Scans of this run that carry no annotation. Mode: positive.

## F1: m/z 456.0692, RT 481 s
(179.9964, 184)
(186.1100, 83)
(189.9706, 57)
(191.9989, 140)
(200.0250, 121)
(207.0030, 999)
(208.0072, 110)
(208.9994, 303)
(215.0586, 100)
(223.1448, 70)
(228.0914, 172)
(235.1063, 92)
(255.0910, 90)
(255.1361, 107)
(256.1014, 183)
(272.0574, 561)
(289.0823, 782)
(289.1663, 84)
(290.0864, 72)
(291.0886, 169)
(295.2114, 106)
(298.2245, 121)
(344.2004, 64)
(353.2038, 88)
(360.7844, 111)
(421.1068, 80)
(453.2499, 71)
(454.2492, 80)

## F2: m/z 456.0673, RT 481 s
(175.0341, 106)
(177.9817, 142)
(179.9949, 311)
(181.0074, 211)
(182.0038, 53)
(182.0498, 81)
(191.9882, 91)
(192.9945, 68)
(207.0030, 646)
(227.0721, 99)
(228.0829, 88)
(246.0169, 78)
(255.0995, 168)
(256.0946, 123)
(272.0569, 782)
(273.0526, 84)
(275.0490, 69)
(286.8211, 62)
(289.0819, 999)
(290.0813, 233)
(304.1546, 92)
(311.1409, 58)
(314.9986, 65)
(319.2256, 54)
(325.3073, 50)
(343.1288, 84)
(399.1854, 80)
(419.3344, 50)

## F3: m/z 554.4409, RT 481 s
(283.2639, 267)
(284.2663, 56)
(285.2657, 41)
(340.3188, 999)
(341.3236, 143)
(366.3449, 46)

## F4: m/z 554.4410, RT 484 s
(175.8283, 40)
(185.0384, 55)
(230.1067, 49)
(262.1861, 46)
(283.2623, 331)
(310.8865, 54)
(340.3177, 999)
(341.3237, 164)
(342.3241, 50)
(387.3260, 43)
(387.9224, 47)
(505.3356, 47)
(518.2836, 50)
(554.4391, 129)

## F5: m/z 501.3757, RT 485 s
(193.0531, 129)
(223.0522, 192)
(268.9988, 190)
(283.0205, 108)
(302.2942, 129)
(306.2769, 482)
(322.9823, 125)
(326.2071, 129)
(404.1177, 54)
(440.1508, 160)
(501.3793, 999)

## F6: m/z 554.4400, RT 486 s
(194.8375, 44)
(232.1818, 45)
(283.2607, 286)
(340.3204, 999)
(341.3238, 236)
(368.7155, 65)
(493.3525, 44)
(513.2637, 71)
(551.3376, 52)

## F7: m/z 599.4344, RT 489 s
(319.1943, 129)
(337.2030, 999)
(338.2070, 193)
(339.2028, 42)
(339.2430, 55)
(355.2107, 127)

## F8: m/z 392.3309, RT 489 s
(172.1107, 79)
(173.1217, 56)
(174.1311, 104)
(175.1329, 54)
(198.1326, 55)
(213.1448, 53)
(216.1533, 43)
(234.1406, 71)
(240.1749, 98)
(249.1661, 57)
(250.1672, 72)
(252.1791, 56)
(266.1919, 56)
(267.1967, 41)
(310.2450, 74)
(325.0139, 70)
(331.2512, 39)
(337.1976, 55)
(392.3310, 999)

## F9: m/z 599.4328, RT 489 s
(225.1302, 116)
(229.0488, 116)
(247.1339, 128)
(257.0718, 134)
(293.1326, 125)
(299.1932, 100)
(300.2750, 83)
(319.2125, 124)
(319.2687, 136)
(320.1982, 108)
(321.0419, 124)
(325.2101, 77)
(337.2039, 999)
(338.2094, 419)
(343.0962, 82)
(349.9500, 127)
(355.2164, 178)
(411.3348, 102)
(438.9968, 108)
(439.2430, 124)
(447.2789, 99)
(465.2962, 88)
(492.2320, 77)
(539.2415, 79)
(540.2555, 128)
(562.1906, 77)
(564.2328, 93)
(597.3517, 111)

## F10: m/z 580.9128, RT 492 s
(180.1726, 89)
(233.1714, 91)
(249.0708, 63)
(254.2041, 68)
(276.1137, 61)
(291.2249, 73)
(326.3010, 80)
(327.3046, 89)
(345.1927, 83)
(364.8454, 89)
(366.3356, 999)
(367.3368, 219)
(368.3522, 65)
(369.2797, 97)
(382.8808, 61)
(389.2502, 161)
(392.3466, 78)
(418.2111, 101)
(435.0106, 82)
(445.2801, 115)
(447.2953, 197)
(448.2952, 73)
(487.3098, 63)
(492.1873, 80)
(505.3445, 71)
(562.2610, 69)
(563.3994, 87)
(565.3765, 73)

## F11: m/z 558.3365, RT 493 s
(204.0582, 67)
(229.9440, 50)
(239.1452, 999)
(240.1453, 152)
(241.0496, 54)
(241.1439, 47)
(304.8227, 58)
(307.1723, 113)
(313.1137, 46)
(338.0995, 59)
(343.2065, 622)
(344.2045, 218)
(345.1189, 50)
(345.2094, 58)
(360.2025, 101)
(378.3017, 59)
(385.2146, 50)
(431.0407, 50)
(436.3012, 64)
(455.1378, 46)
(472.8274, 69)
(477.0650, 55)
(478.3203, 65)
(496.2397, 89)
(556.3621, 69)

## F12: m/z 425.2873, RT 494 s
(191.9937, 76)
(199.1095, 84)
(245.1053, 92)
(249.1407, 117)
(282.2771, 55)
(303.2312, 100)
(316.9176, 61)
(324.2745, 67)
(363.2470, 51)
(366.4390, 33)
(405.3021, 62)
(406.3254, 58)
(423.2724, 52)
(425.2899, 999)

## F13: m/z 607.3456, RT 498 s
(216.9310, 30)
(241.2486, 86)
(251.2414, 107)
(271.0843, 58)
(277.1472, 79)
(308.7581, 46)
(325.2093, 62)
(332.9966, 82)
(335.2193, 89)
(366.0831, 63)
(379.1678, 55)
(392.1754, 87)
(400.9358, 87)
(425.2049, 89)
(448.3050, 53)
(547.2951, 87)
(551.8807, 44)
(576.5155, 44)
(586.3983, 68)
(596.1334, 90)
(601.4194, 61)
(605.4287, 71)
(605.4991, 60)
(607.3459, 999)

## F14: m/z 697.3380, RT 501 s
(337.0312, 40)
(393.0795, 80)
(525.1823, 171)
(581.2455, 999)
(582.2488, 176)
(583.2524, 48)
(637.3054, 388)
(638.3047, 113)
(659.2888, 666)
(660.2938, 161)

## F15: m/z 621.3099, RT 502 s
(271.1456, 46)
(277.1765, 17)
(283.1111, 18)
(304.2403, 16)
(304.2695, 23)
(321.2413, 17)
(331.9447, 19)
(334.2337, 17)
(339.1783, 16)
(355.2051, 17)
(391.2779, 15)
(413.1417, 16)
(416.9866, 20)
(433.1564, 103)
(434.1553, 22)
(435.1626, 15)
(490.3075, 21)
(493.2343, 16)
(504.3366, 15)
(519.9918, 17)
(524.3728, 30)
(540.0135, 18)
(543.2224, 22)
(565.2495, 160)
(566.2429, 40)
(567.2435, 22)
(603.3253, 15)
(621.3085, 999)

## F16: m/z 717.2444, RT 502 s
(203.1023, 84)
(203.1377, 57)
(247.1100, 57)
(265.2510, 56)
(283.2625, 74)
(309.1266, 61)
(361.2839, 61)
(433.2765, 75)
(441.2581, 67)
(459.2480, 59)
(483.1531, 59)
(510.2572, 60)
(554.2437, 73)
(563.5289, 112)
(577.5177, 60)
(599.4995, 59)
(604.5539, 61)
(638.3987, 55)
(659.2902, 999)
(659.3738, 96)
(660.2843, 370)
(661.2908, 122)
(665.2778, 66)
(677.2836, 62)
(696.6219, 53)
(715.4507, 53)
(715.5957, 55)
(717.2435, 100)

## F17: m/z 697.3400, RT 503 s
(187.1355, 43)
(382.1058, 45)
(393.0875, 55)
(413.1367, 40)
(429.1059, 50)
(468.3039, 41)
(523.4641, 46)
(525.1794, 169)
(526.1857, 63)
(527.1855, 58)
(552.3765, 47)
(552.4200, 57)
(581.2406, 999)
(582.2427, 323)
(583.2535, 110)
(584.2700, 42)
(599.5049, 45)
(635.3737, 42)
(637.3075, 515)
(638.3165, 161)
(659.2840, 433)
(660.2889, 197)
(695.3940, 51)

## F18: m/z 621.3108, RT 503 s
(213.0897, 34)
(215.0790, 36)
(228.1980, 41)
(271.2851, 58)
(295.1187, 62)
(373.3034, 28)
(415.1523, 38)
(417.1332, 32)
(428.6821, 29)
(430.9972, 47)
(433.1553, 140)
(434.1579, 65)
(475.9991, 40)
(477.9812, 35)
(505.2445, 42)
(509.2013, 36)
(518.1498, 40)
(535.2529, 28)
(552.5099, 33)
(565.2531, 149)
(565.3340, 32)
(565.7761, 38)
(566.2527, 71)
(567.2607, 32)
(569.0255, 38)
(573.2917, 28)
(619.4707, 30)
(621.3112, 999)

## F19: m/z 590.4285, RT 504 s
(217.8966, 356)
(232.1488, 315)
(240.1345, 324)
(257.1272, 288)
(284.0758, 396)
(312.8086, 324)
(323.1666, 288)
(339.0955, 437)
(351.1585, 293)
(368.3422, 455)
(378.2509, 356)
(403.2650, 185)
(408.9727, 324)
(414.8191, 221)
(416.2217, 234)
(418.2943, 563)
(422.2607, 239)
(474.2833, 162)
(530.3442, 999)
(531.3348, 301)
(532.3375, 225)
(532.4694, 293)
(537.5917, 158)
(571.1594, 198)
(573.3664, 207)
(587.4396, 405)
(588.3551, 459)
(590.4308, 306)

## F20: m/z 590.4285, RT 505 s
(184.0764, 330)
(188.1436, 417)
(216.1361, 304)
(221.1568, 252)
(235.1825, 252)
(259.1448, 326)
(276.1935, 200)
(280.1575, 361)
(282.1514, 352)
(329.0876, 495)
(333.1380, 226)
(381.2115, 226)
(391.3037, 339)
(397.2025, 317)
(417.2626, 352)
(418.2209, 365)
(421.3228, 313)
(470.3488, 382)
(530.3461, 999)
(531.3426, 352)
(532.3414, 213)
(538.3007, 204)
(539.4008, 274)
(558.4446, 230)
(572.2769, 269)
(587.4050, 265)
(588.3467, 291)
(588.3989, 222)

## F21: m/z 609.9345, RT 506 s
(231.1060, 473)
(244.2130, 315)
(249.1245, 394)
(291.2144, 883)
(347.0752, 294)
(364.3213, 352)
(365.1750, 415)
(367.2604, 547)
(371.2407, 358)
(380.1712, 442)
(389.2596, 605)
(394.2546, 505)
(429.2896, 573)
(436.6965, 310)
(447.2290, 310)
(447.2922, 941)
(449.3030, 289)
(503.3182, 657)
(505.3305, 305)
(506.3312, 368)
(549.3751, 368)
(550.2620, 300)
(551.3096, 647)
(563.3710, 315)
(574.4726, 363)
(583.4171, 363)
(607.3472, 999)
(608.3538, 573)

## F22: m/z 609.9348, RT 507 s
(170.9958, 315)
(187.0124, 526)
(225.1627, 337)
(229.0005, 333)
(250.1678, 308)
(283.0867, 290)
(302.2202, 344)
(313.1983, 279)
(317.1862, 254)
(329.1669, 272)
(331.2167, 999)
(333.1646, 283)
(347.1834, 347)
(364.1949, 297)
(368.2731, 315)
(373.2295, 315)
(389.2466, 430)
(390.2847, 279)
(425.2300, 283)
(447.2956, 799)
(475.2092, 505)
(487.3184, 412)
(488.3575, 398)
(505.3301, 286)
(531.0506, 265)
(561.3631, 265)
(607.3870, 383)
(607.4650, 311)

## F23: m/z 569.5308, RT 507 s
(198.1227, 85)
(249.1184, 146)
(263.1214, 137)
(295.1884, 196)
(312.2986, 82)
(313.2147, 80)
(314.2146, 93)
(316.2383, 104)
(317.2536, 198)
(330.1987, 117)
(331.2104, 328)
(332.2106, 103)
(332.3204, 92)
(333.2474, 93)
(334.2405, 140)
(335.2463, 132)
(354.2241, 105)
(399.0281, 322)
(404.1806, 161)
(405.1986, 136)
(425.2388, 103)
(437.1938, 86)
(477.2090, 85)
(487.1138, 83)
(492.7945, 103)
(499.5378, 105)
(511.3022, 130)
(569.5300, 999)

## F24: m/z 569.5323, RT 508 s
(173.0747, 93)
(179.0101, 78)
(207.1710, 85)
(216.1245, 95)
(239.1448, 80)
(243.0954, 80)
(246.1138, 90)
(283.2210, 95)
(295.1947, 164)
(317.2495, 171)
(318.2497, 93)
(325.2857, 86)
(331.2159, 640)
(332.2130, 162)
(333.2126, 86)
(333.3054, 111)
(334.2469, 160)
(349.2357, 107)
(365.2966, 79)
(377.2094, 141)
(378.1455, 100)
(399.0296, 150)
(404.1866, 90)
(444.2221, 100)
(493.2465, 118)
(505.3847, 99)
(551.5153, 87)
(569.5320, 999)

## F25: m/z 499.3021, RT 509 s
(172.9868, 48)
(195.0572, 74)
(199.9665, 78)
(205.1098, 74)
(213.2094, 84)
(226.1246, 98)
(247.0761, 71)
(260.0192, 66)
(271.0424, 31)
(335.2245, 157)
(339.2817, 86)
(345.2743, 67)
(358.2721, 69)
(371.7872, 91)
(376.9937, 35)
(387.2197, 40)
(418.3063, 49)
(428.2466, 69)
(460.8131, 59)
(461.2596, 73)
(485.3148, 70)
(499.3012, 999)

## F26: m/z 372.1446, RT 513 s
(185.0416, 64)
(198.0491, 62)
(227.0409, 42)
(235.1438, 51)
(253.9999, 47)
(260.0229, 385)
(261.0177, 123)
(262.0199, 57)
(262.0901, 55)
(263.1923, 41)
(275.0758, 46)
(286.0055, 78)
(295.1843, 94)
(316.0823, 999)
(317.0826, 73)
(357.2300, 48)
(370.2684, 51)
(370.3095, 56)
(372.1460, 157)

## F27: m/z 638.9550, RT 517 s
(258.8884, 287)
(276.2715, 219)
(291.2116, 240)
(293.0508, 360)
(352.9487, 352)
(367.2869, 304)
(376.9892, 261)
(382.2095, 501)
(389.2560, 244)
(390.9540, 446)
(421.3536, 326)
(447.2863, 219)
(449.1488, 257)
(454.9597, 313)
(506.3337, 999)
(518.4434, 249)
(525.1826, 240)
(534.2529, 232)
(536.2331, 270)
(545.2441, 283)
(581.2391, 321)
(581.3256, 236)
(607.3197, 219)
(636.2786, 343)
(636.3525, 291)
(637.2650, 377)
(637.3065, 579)
(637.3672, 244)

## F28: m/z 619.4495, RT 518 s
(192.0607, 634)
(235.9622, 565)
(257.1926, 427)
(282.1900, 496)
(307.1931, 613)
(309.1925, 358)
(309.2339, 682)
(333.2148, 393)
(344.1673, 820)
(345.2473, 365)
(369.2697, 358)
(370.9359, 510)
(377.0101, 427)
(385.6926, 806)
(425.3202, 999)
(447.2896, 407)
(453.3172, 599)
(463.2653, 434)
(474.3206, 365)
(505.3083, 613)
(554.2335, 503)
(560.1346, 648)
(560.3571, 413)
(561.3849, 386)
(587.1428, 365)
(596.2546, 420)
(617.3988, 854)
(617.4833, 475)

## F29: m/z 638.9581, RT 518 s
(209.0479, 288)
(283.2586, 502)
(288.1221, 303)
(294.0143, 403)
(321.1624, 447)
(326.1051, 323)
(331.2011, 368)
(357.1354, 328)
(362.1558, 418)
(389.2588, 288)
(390.2627, 368)
(404.9090, 343)
(428.3743, 303)
(447.2904, 343)
(447.4393, 497)
(465.0172, 283)
(473.2798, 388)
(505.3272, 412)
(563.3644, 805)
(581.2386, 999)
(618.0319, 497)
(618.5751, 303)
(635.3079, 378)
(635.3743, 527)
(636.4193, 318)
(637.2749, 313)
(637.3284, 666)
(637.3814, 447)

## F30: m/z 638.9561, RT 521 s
(206.9090, 371)
(233.1695, 351)
(298.1773, 379)
(313.2001, 580)
(371.2343, 509)
(375.1874, 348)
(382.3083, 379)
(387.2361, 383)
(389.2536, 999)
(393.0763, 308)
(425.3141, 509)
(435.1151, 304)
(442.3319, 328)
(448.2902, 880)
(459.1667, 312)
(460.2756, 383)
(464.2615, 304)
(493.1456, 292)
(505.3520, 351)
(506.3289, 411)
(561.1733, 300)
(563.3714, 336)
(581.2397, 636)
(582.2491, 517)
(594.9918, 340)
(621.4419, 415)
(636.4156, 509)
(637.2946, 683)

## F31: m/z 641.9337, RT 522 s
(186.1224, 100)
(191.1425, 107)
(228.1384, 66)
(234.9733, 92)
(256.8406, 71)
(267.9286, 101)
(298.2782, 66)
(310.2890, 75)
(323.0101, 75)
(331.2099, 140)
(353.1639, 69)
(365.3235, 87)
(389.2520, 228)
(392.2951, 62)
(429.2585, 87)
(447.2906, 298)
(483.1714, 62)
(505.2148, 65)
(505.3494, 141)
(552.3026, 78)
(563.4074, 71)
(564.4377, 65)
(591.4285, 79)
(596.2949, 79)
(622.4151, 103)
(638.3469, 66)
(639.2776, 190)
(641.9348, 999)

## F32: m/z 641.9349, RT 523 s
(242.1874, 109)
(242.8582, 103)
(259.1662, 130)
(273.1986, 83)
(274.9678, 88)
(283.2562, 74)
(311.2982, 210)
(318.1649, 102)
(344.1618, 99)
(359.3161, 98)
(385.2410, 95)
(408.2941, 88)
(445.1802, 114)
(447.2866, 124)
(505.3300, 106)
(505.3918, 92)
(506.3347, 88)
(526.1738, 87)
(535.4788, 81)
(563.3660, 79)
(567.3597, 91)
(582.4629, 114)
(605.6182, 109)
(622.4566, 76)
(627.5408, 76)
(639.2650, 102)
(639.3424, 233)
(641.9326, 999)

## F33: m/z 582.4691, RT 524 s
(179.0332, 72)
(209.9906, 46)
(235.1051, 63)
(269.1658, 77)
(296.1989, 54)
(301.1713, 44)
(303.0323, 43)
(311.2922, 280)
(312.2937, 61)
(325.2159, 59)
(360.8696, 46)
(368.3505, 999)
(369.3515, 238)
(394.3537, 72)
(421.2543, 43)
(483.2563, 41)
(521.3918, 46)
(523.4125, 69)
(582.4650, 51)

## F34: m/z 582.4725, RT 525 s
(191.0256, 54)
(202.8550, 42)
(210.0785, 53)
(269.1418, 42)
(291.9099, 47)
(306.0884, 51)
(310.3201, 42)
(311.2960, 221)
(312.3074, 88)
(313.3040, 41)
(323.1639, 59)
(323.7626, 42)
(325.2098, 84)
(362.9580, 44)
(368.3515, 999)
(369.3568, 122)
(370.3515, 67)
(394.3889, 50)
(491.9534, 60)
(503.3895, 46)
(533.3994, 48)
(582.4790, 67)

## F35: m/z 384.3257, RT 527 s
(176.1436, 160)
(177.1669, 50)
(179.1445, 126)
(187.1629, 147)
(201.1668, 103)
(216.0666, 103)
(245.1265, 155)
(257.2109, 43)
(260.0178, 43)
(298.3112, 95)
(317.2189, 79)
(339.1118, 117)
(344.8512, 138)
(360.1966, 57)
(381.2042, 44)
(384.3306, 999)

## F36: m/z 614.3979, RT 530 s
(184.9798, 116)
(191.1435, 483)
(239.0856, 99)
(239.1457, 999)
(240.1463, 238)
(255.0812, 92)
(267.0770, 164)
(283.2685, 99)
(295.2144, 150)
(296.2073, 304)
(301.2180, 108)
(304.2580, 87)
(314.1424, 149)
(333.2703, 102)
(337.2316, 122)
(343.2104, 226)
(385.2135, 111)
(389.1819, 99)
(399.2838, 123)
(400.2680, 113)
(425.1988, 138)
(447.2661, 200)
(448.2715, 184)
(454.1250, 87)
(473.3578, 104)
(495.2331, 165)
(527.3096, 117)
(597.5748, 96)

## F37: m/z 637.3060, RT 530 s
(232.1515, 83)
(236.2007, 82)
(245.1060, 79)
(260.9997, 158)
(262.1823, 82)
(265.1536, 86)
(283.2572, 69)
(299.0829, 71)
(311.1978, 71)
(312.2055, 76)
(337.0162, 206)
(338.0322, 67)
(348.9166, 69)
(371.1500, 65)
(393.0893, 439)
(394.0840, 127)
(417.2474, 59)
(439.2483, 75)
(448.3194, 98)
(449.1534, 163)
(474.2987, 71)
(483.1593, 68)
(486.9900, 105)
(508.9857, 67)
(523.3521, 68)
(581.2325, 99)
(635.3401, 73)
(637.3100, 999)

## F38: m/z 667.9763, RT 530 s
(207.1684, 363)
(214.0921, 399)
(233.1875, 389)
(237.2191, 474)
(255.7287, 490)
(257.1416, 419)
(300.7798, 404)
(301.1575, 343)
(315.0971, 343)
(332.2168, 691)
(339.1900, 419)
(362.3626, 575)
(389.2502, 681)
(407.2923, 434)
(489.3059, 353)
(503.3210, 449)
(505.3466, 762)
(519.2755, 353)
(521.3760, 439)
(523.6127, 504)
(539.4863, 429)
(546.4023, 343)
(552.7081, 389)
(563.3814, 999)
(564.3894, 550)
(570.4153, 414)
(621.4438, 525)
(666.4370, 434)

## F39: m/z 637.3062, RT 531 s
(188.1517, 66)
(203.1401, 42)
(219.1775, 144)
(228.1222, 51)
(277.2223, 71)
(307.1109, 103)
(319.1018, 50)
(337.0253, 337)
(337.1152, 42)
(344.9704, 49)
(383.3250, 66)
(387.1219, 43)
(390.2132, 47)
(391.2444, 41)
(393.0820, 396)
(394.0891, 75)
(449.1409, 62)
(450.1616, 43)
(469.1126, 41)
(492.2402, 53)
(523.3672, 41)
(525.1840, 122)
(577.2646, 46)
(581.2456, 65)
(582.2504, 47)
(591.4258, 46)
(635.3831, 46)
(637.3015, 999)

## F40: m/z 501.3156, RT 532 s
(191.1406, 41)
(282.0547, 29)
(298.9991, 32)
(305.1550, 29)
(321.9864, 60)
(385.2769, 48)
(390.1863, 46)
(418.1431, 53)
(486.3444, 36)
(499.2859, 48)
(501.3211, 999)

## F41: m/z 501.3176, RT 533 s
(177.1610, 48)
(184.8897, 37)
(191.1365, 55)
(194.1196, 40)
(199.1458, 72)
(201.1281, 49)
(258.1262, 57)
(273.0598, 51)
(308.7589, 54)
(325.2040, 32)
(365.2818, 62)
(373.2380, 30)
(391.9338, 32)
(459.3051, 54)
(498.3764, 44)
(499.3393, 37)
(499.5061, 36)
(501.3179, 999)

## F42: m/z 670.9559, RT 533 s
(205.1332, 64)
(240.9351, 92)
(243.2095, 70)
(249.1438, 81)
(268.1212, 88)
(313.2689, 73)
(370.3615, 72)
(371.2588, 64)
(379.2404, 64)
(387.2211, 94)
(389.2483, 110)
(390.2544, 113)
(418.2752, 109)
(435.3171, 72)
(447.2870, 131)
(469.3307, 86)
(488.3331, 69)
(505.3372, 155)
(507.3478, 68)
(526.9796, 87)
(563.3732, 89)
(569.4162, 64)
(576.5040, 66)
(576.7923, 88)
(621.4095, 116)
(641.3689, 77)
(668.4789, 78)
(670.9564, 999)

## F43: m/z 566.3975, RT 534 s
(191.1434, 999)
(192.1486, 114)
(202.1232, 101)
(229.0741, 73)
(232.1832, 74)
(239.1472, 121)
(264.1127, 65)
(292.0929, 63)
(294.2159, 72)
(295.2029, 98)
(313.2834, 54)
(328.9096, 87)
(333.1078, 95)
(353.2838, 70)
(374.1134, 126)
(399.2765, 138)
(400.2801, 115)
(401.1825, 73)
(410.3081, 64)
(418.2323, 51)
(451.3237, 48)
(483.2517, 56)
(549.5664, 96)
(551.5070, 77)
(563.3690, 85)
(564.3806, 90)
(566.3918, 56)

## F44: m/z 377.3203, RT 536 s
(170.1039, 109)
(181.1033, 150)
(195.1132, 124)
(210.1340, 145)
(236.1472, 69)
(253.1857, 71)
(289.1928, 79)
(293.1486, 150)
(293.2280, 116)
(307.1472, 58)
(353.1540, 83)
(377.3240, 999)

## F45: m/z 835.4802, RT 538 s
(285.1702, 74)
(300.0627, 80)
(331.9138, 65)
(332.3169, 64)
(337.1211, 76)
(343.0143, 61)
(351.0092, 84)
(356.0780, 108)
(376.9752, 66)
(383.9458, 77)
(407.3424, 87)
(439.2869, 68)
(471.9316, 106)
(507.1603, 68)
(535.0236, 78)
(549.3351, 79)
(564.3865, 82)
(585.7412, 61)
(676.4061, 181)
(720.2572, 70)
(733.2061, 62)
(777.4650, 65)
(780.4963, 85)
(780.5779, 72)
(808.0089, 99)
(814.5035, 65)
(820.4824, 88)
(835.4813, 999)

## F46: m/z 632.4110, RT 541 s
(193.1263, 119)
(213.1067, 101)
(221.1151, 132)
(237.1065, 89)
(245.1249, 83)
(288.1189, 103)
(294.1759, 237)
(308.1377, 77)
(308.2903, 123)
(309.3000, 99)
(311.0339, 128)
(314.2216, 81)
(314.2432, 77)
(361.3098, 77)
(377.2357, 108)
(383.9984, 77)
(425.8144, 97)
(442.3712, 81)
(460.2592, 164)
(474.4585, 75)
(491.3723, 130)
(518.2650, 107)
(522.2921, 96)
(572.4011, 212)
(573.3871, 196)
(585.4232, 128)
(630.5876, 135)
(632.4145, 999)

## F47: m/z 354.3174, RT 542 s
(228.0423, 999)
(229.0539, 257)
(268.0677, 90)
(270.2702, 127)
(275.1327, 217)

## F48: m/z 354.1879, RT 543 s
(199.0672, 81)
(200.0564, 132)
(228.0449, 689)
(250.1875, 119)
(268.0768, 201)
(269.0749, 109)
(270.0650, 126)
(270.1552, 104)
(308.2088, 107)
(354.1894, 999)

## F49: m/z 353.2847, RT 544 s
(175.0902, 107)
(228.0477, 999)
(231.1659, 115)
(239.0962, 168)
(273.2185, 168)
(297.1092, 92)
(301.0686, 113)
(308.0391, 70)
(315.0908, 139)
(318.3068, 154)
(351.2223, 105)
(351.2708, 109)

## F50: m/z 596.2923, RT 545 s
(231.1118, 25)
(247.1111, 28)
(267.0041, 37)
(270.1565, 29)
(284.0325, 38)
(295.2513, 27)
(310.3033, 36)
(325.1636, 20)
(327.1526, 25)
(331.3031, 41)
(343.0927, 33)
(396.1500, 37)
(423.4062, 33)
(431.0966, 32)
(437.2528, 32)
(441.2119, 21)
(447.9778, 29)
(449.3362, 30)
(461.3292, 26)
(497.2844, 74)
(498.2794, 36)
(545.2574, 30)
(588.4001, 37)
(593.2593, 24)
(594.3621, 22)
(594.4257, 28)
(594.4944, 23)
(596.2921, 999)

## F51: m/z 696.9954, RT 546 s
(217.1631, 330)
(227.1396, 265)
(233.1745, 612)
(263.0497, 309)
(291.2118, 282)
(297.1212, 269)
(327.1688, 398)
(334.1563, 251)
(356.7852, 279)
(360.3199, 999)
(360.3650, 289)
(361.3286, 360)
(389.2495, 418)
(389.2791, 360)
(446.2749, 357)
(487.3126, 248)
(503.3172, 367)
(505.3331, 771)
(521.0394, 248)
(563.3771, 768)
(598.4847, 384)
(599.4927, 292)
(603.5257, 258)
(621.4281, 330)
(677.4498, 340)
(679.4576, 343)
(693.4839, 279)
(694.4703, 251)

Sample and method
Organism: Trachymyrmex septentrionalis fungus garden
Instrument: maXis
Run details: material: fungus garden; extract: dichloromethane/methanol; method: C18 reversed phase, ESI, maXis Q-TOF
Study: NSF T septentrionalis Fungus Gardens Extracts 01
